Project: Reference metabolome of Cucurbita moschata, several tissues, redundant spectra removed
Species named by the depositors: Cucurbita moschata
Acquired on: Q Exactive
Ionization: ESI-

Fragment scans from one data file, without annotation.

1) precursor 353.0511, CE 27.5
72.992,5
85.028,19
111.008,100
129.018,5
135.044,4
154.998,14
173.008,37
191.019,24

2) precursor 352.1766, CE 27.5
78.958,6
128.107,9
130.086,100
308.187,13
352.177,36

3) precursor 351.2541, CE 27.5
101.060,5
333.243,100
334.246,11
351.254,18

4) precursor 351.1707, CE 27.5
59.013,18
71.032,4
95.049,8
96.959,4
101.059,4
126.029,6
127.869,4
128.876,7
159.859,5
195.137,8
223.133,7
277.179,7
278.114,14
293.180,4
293.212,54
294.214,4
314.076,5
351.169,100

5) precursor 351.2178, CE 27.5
59.013,100
97.028,5
237.058,8
251.074,8
291.197,56
292.199,7
309.207,7

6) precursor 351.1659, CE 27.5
59.013,100
99.044,16

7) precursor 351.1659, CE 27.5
59.013,100
78.958,5
96.008,5

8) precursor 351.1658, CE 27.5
59.013,100

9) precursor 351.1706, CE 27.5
59.013,22
96.959,4
111.007,3
121.101,7
126.030,8
126.995,2
134.969,3
171.102,12
223.131,3
224.811,3
229.047,3
275.200,23
293.213,15
293.243,3
311.168,4
320.203,3
351.170,100

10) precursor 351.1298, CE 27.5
59.013,19
71.013,9
89.023,7
101.023,5
127.075,100
146.081,4
171.065,95
279.120,5
351.129,51

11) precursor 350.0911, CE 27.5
126.030,100
126.995,7

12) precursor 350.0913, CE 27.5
126.030,100
126.995,7
